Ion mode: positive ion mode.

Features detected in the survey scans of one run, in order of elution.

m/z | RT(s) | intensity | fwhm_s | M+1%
684.637 | 1061 | 2.5e1 | 4 | -
659.605 | 1061 | 2.4e1 | 6 | -
573.513 | 1061 | 1.8e1 | 5 | -
605.918 | 1061 | 1.6e1 | 4 | -
687.675 | 1061 | 1.6e1 | 4 | -
754.677 | 1061 | 1.4e1 | 5 | -
331.208 | 1061 | 1.2e1 | 5 | -
504.463 | 1061 | 9.2e0 | 6 | -
576.551 | 1062 | 3.6e1 | 8 | -
546.504 | 1062 | 2.0e1 | 6 | -
519.448 | 1062 | 1.4e1 | 5 | -
147.987 | 1062 | 1.1e1 | 4 | -
672.633 | 1062 | 3.3e1 | 3 | -
702.692 | 1062 | 2.9e1 | 5 | -
700.687 | 1062 | 2.0e1 | 3 | -
663.483 | 1062 | 1.4e1 | 5 | -
496.482 | 1062 | 1.3e1 | 3 | -
785.655 | 1062 | 1.1e1 | 6 | -
938.764 | 1062 | 6.1e0 | 3 | -
575.532 | 1063 | 3.2e1 | 6 | -
600.541 | 1063 | 2.7e1 | 6 | -
537.510 | 1063 | 2.6e1 | 6 | -
559.491 | 1063 | 2.2e1 | 6 | -
645.605 | 1063 | 2.8e1 | 15 | -
641.561 | 1063 | 2.2e1 | 8 | -
584.612 | 1063 | 2.2e1 | 3 | -
512.532 | 1063 | 2.0e1 | 7 | -
523.501 | 1063 | 1.8e1 | 5 | -
555.457 | 1063 | 1.1e1 | 4 | -
538.533 | 1064 | 3.6e1 | 4 | -
602.565 | 1064 | 3.2e1 | 4 | -
774.825 | 1064 | 9.6e0 | 3 | -
574.537 | 1065 | 3.4e1 | 5 | -
526.539 | 1065 | 3.1e1 | 9 | -
215.129 | 1065 | 2.8e1 | 5 | -
547.504 | 1065 | 2.3e1 | 5 | -
734.786 | 1065 | 2.2e1 | 3 | -
567.573 | 1065 | 3.6e1 | 5 | -
534.510 | 1065 | 3.3e1 | 4 | -
560.519 | 1065 | 2.7e1 | 6 | -
599.529 | 1065 | 2.5e1 | 2 | -
686.659 | 1065 | 2.1e1 | 4 | -
498.509 | 1065 | 1.5e1 | 7 | -
633.599 | 1066 | 3.7e1 | 4 | -
533.477 | 1066 | 2.7e1 | 5 | -
509.471 | 1066 | 1.4e1 | 7 | -
136.027 | 1066 | 1.2e1 | 4 | -
603.566 | 1066 | 3.2e1 | 4 | -
629.575 | 1066 | 3.0e1 | 4 | -
617.577 | 1066 | 2.9e1 | 7 | -
559.505 | 1066 | 1.8e1 | 4 | -
491.437 | 1066 | 1.0e1 | 4 | -
621.610 | 1067 | 3.7e1 | 3 | -
672.642 | 1067 | 3.1e1 | 4 | -
522.507 | 1067 | 2.9e1 | 3 | -
217.107 | 1067 | 2.2e1 | 4 | -
518.470 | 1067 | 1.3e1 | 5 | -
550.526 | 1067 | 3.5e1 | 5 | -
511.505 | 1067 | 1.5e1 | 4 | -
690.681 | 1068 | 2.9e1 | 3 | -
326.880 | 1068 | 1.9e1 | 8 | -
664.685 | 1068 | 3.6e1 | 5 | -
487.826 | 1068 | 3.3e1 | 4 | -
625.645 | 1068 | 2.5e1 | 4 | -
286.902 | 1069 | 3.7e1 | 4 | -
102.034 | 1069 | 3.0e1 | 2 | -
475.734 | 1069 | 2.3e1 | 5 | -
328.895 | 1070 | 2.3e1 | 3 | -
520.732 | 1070 | 3.3e1 | 4 | -
508.710 | 1071 | 3.3e1 | 3 | -
126.971 | 1071 | 3.0e1 | 4 | -
139.470 | 1071 | 1.3e1 | 5 | -
313.812 | 1072 | 3.2e1 | 4 | -
359.814 | 1072 | 1.4e1 | 6 | -
459.750 | 1072 | 1.4e1 | 3 | -
125.967 | 1073 | 2.7e1 | 6 | -
353.835 | 1073 | 2.6e1 | 4 | -
217.869 | 1073 | 1.9e1 | 4 | -
735.517 | 1073 | 1.2e1 | 3 | -
133.933 | 1074 | 3.6e1 | 3 | -
153.984 | 1074 | 2.5e1 | 5 | -
403.816 | 1074 | 1.5e1 | 3 | -
412.760 | 1074 | 1.3e1 | 6 | -
140.960 | 1074 | 3.2e1 | 8 | -
163.994 | 1074 | 2.3e1 | 6 | -
346.792 | 1075 | 1.0e1 | 5 | -
110.522 | 1076 | 3.3e1 | 13 | -
271.889 | 1076 | 2.8e1 | 4 | -
140.993 | 1076 | 2.1e1 | 3 | -
127.973 | 1076 | 2.1e1 | 5 | -
155.978 | 1076 | 1.7e1 | 3 | -
375.809 | 1076 | 1.5e1 | 4 | -
176.975 | 1076 | 1.7e1 | 6 | -
112.521 | 1076 | 9.5e0 | 3 | -
480.733 | 1077 | 1.8e1 | 3 | -
146.975 | 1077 | 1.4e1 | 4 | -
151.943 | 1077 | 1.4e1 | 4 | -
225.890 | 1077 | 7.6e0 | 5 | -
131.973 | 1077 | 2.1e1 | 4 | -
597.663 | 1077 | 1.8e1 | 4 | -
273.894 | 1077 | 1.1e1 | 3 | -
100.011 | 1077 | 6.7e0 | 6 | -
180.990 | 1078 | 1.9e1 | 5 | -
140.997 | 1078 | 1.4e1 | 4 | -
435.721 | 1078 | 1.3e1 | 5 | -
452.755 | 1078 | 9.1e0 | 5 | -
335.809 | 1078 | 6.1e0 | 6 | -
117.938 | 1078 | 2.5e1 | 8 | -
124.958 | 1078 | 1.9e1 | 3 | -
103.958 | 1078 | 1.1e1 | 6 | -
571.687 | 1078 | 5.1e0 | 2 | -
260.881 | 1079 | 3.1e1 | 2 | -
144.982 | 1079 | 2.7e1 | 5 | -
138.999 | 1079 | 2.4e1 | 6 | -
597.648 | 1079 | 2.1e1 | 8 | -
127.457 | 1079 | 1.8e1 | 6 | -
206.435 | 1079 | 1.1e1 | 6 | -
200.421 | 1079 | 7.1e0 | 5 | -
108.023 | 1079 | 4.1e0 | 3 | -
406.805 | 1080 | 2.4e1 | 5 | -
155.985 | 1080 | 2.4e1 | 5 | -
554.732 | 1080 | 1.2e1 | 4 | -
507.731 | 1080 | 1.1e1 | 4 | -
103.961 | 1080 | 8.1e0 | 9 | -
132.977 | 1080 | 6.1e0 | 5 | -
112.516 | 1080 | 4.1e0 | 2 | -
230.884 | 1080 | 2.0e1 | 8 | -
454.793 | 1080 | 1.4e1 | 5 | -
131.934 | 1080 | 1.4e1 | 5 | -
122.970 | 1080 | 7.1e0 | 5 | -
109.021 | 1081 | 2.3e1 | 14 | -
127.970 | 1081 | 1.1e1 | 7 | -
328.911 | 1081 | 7.6e0 | 5 | -
153.001 | 1081 | 2.4e1 | 5 | -
365.807 | 1081 | 1.4e1 | 2 | -
568.677 | 1081 | 8.1e0 | 4 | -
100.942 | 1081 | 4.1e0 | 5 | -
727.588 | 1081 | 3.0e0 | 6 | -
525.714 | 1082 | 1.8e1 | 7 | 41
180.996 | 1082 | 1.6e1 | 4 | -
185.920 | 1082 | 1.3e1 | 10 | -
199.993 | 1082 | 1.2e1 | 4 | -
264.874 | 1082 | 1.1e1 | 6 | -
174.956 | 1082 | 7.1e0 | 3 | -
521.716 | 1082 | 7.1e0 | 3 | -
310.856 | 1082 | 6.1e0 | 3 | -
285.898 | 1082 | 2.8e1 | 9 | -
138.995 | 1082 | 1.6e1 | 3 | -
509.718 | 1083 | 2.7e1 | 5 | -
165.989 | 1083 | 1.2e1 | 4 | -
334.793 | 1083 | 1.0e1 | 5 | -
131.975 | 1083 | 2.3e1 | 7 | -
148.970 | 1083 | 1.3e1 | 6 | -
103.955 | 1083 | 1.0e1 | 6 | -
145.982 | 1083 | 8.0e0 | 4 | -
110.521 | 1084 | 2.4e1 | 7 | -
136.463 | 1084 | 1.3e1 | 3 | -
143.960 | 1084 | 3.6e1 | 5 | -
727.588 | 1084 | 3.0e0 | 6 | -
176.979 | 1085 | 1.6e1 | 4 | -
244.877 | 1086 | 2.7e1 | 13 | -
464.725 | 1086 | 1.0e1 | 4 | -
256.898 | 1086 | 2.0e1 | 3 | -
101.967 | 1086 | 4.1e0 | 5 | -
277.877 | 1087 | 1.3e1 | 7 | -
217.866 | 1087 | 1.3e1 | 7 | -
318.801 | 1087 | 3.1e1 | 12 | -
124.967 | 1087 | 9.1e0 | 4 | -
338.855 | 1087 | 7.1e0 | 5 | -
237.372 | 1087 | 4.1e0 | 4 | -
112.959 | 1088 | 3.4e1 | 7 | -
108.964 | 1088 | 1.2e1 | 3 | -
218.874 | 1089 | 1.1e1 | 5 | -
136.466 | 1089 | 7.1e0 | 5 | -
231.904 | 1089 | 3.5e0 | 4 | -
245.877 | 1089 | 1.0e1 | 3 | -
131.977 | 1090 | 1.2e1 | 5 | -
281.878 | 1090 | 3.0e0 | 3 | -
509.725 | 1090 | 2.4e1 | 4 | -
218.870 | 1090 | 1.5e1 | 3 | -
302.872 | 1090 | 8.1e0 | 4 | -
454.794 | 1090 | 5.1e0 | 4 | -
156.977 | 1091 | 1.9e1 | 2 | -
113.804 | 1091 | 3.0e0 | 3 | -
115.973 | 1092 | 3.3e1 | 4 | -
406.790 | 1092 | 1.5e1 | 5 | -
261.878 | 1092 | 1.2e1 | 3 | -
195.907 | 1092 | 5.1e0 | 4 | -
413.757 | 1092 | 4.1e0 | 5 | -
256.888 | 1092 | 2.1e1 | 3 | -
244.869 | 1092 | 1.7e1 | 6 | -
112.020 | 1092 | 1.2e1 | 3 | -
153.947 | 1092 | 7.3e0 | 4 | -
334.785 | 1092 | 6.1e0 | 3 | -
114.971 | 1093 | 3.8e1 | 3 | -
145.936 | 1093 | 3.2e1 | 7 | -
115.967 | 1093 | 2.5e1 | 12 | -
158.004 | 1093 | 8.1e0 | 5 | -
184.001 | 1093 | 5.8e0 | 3 | -
176.979 | 1094 | 1.1e1 | 4 | -
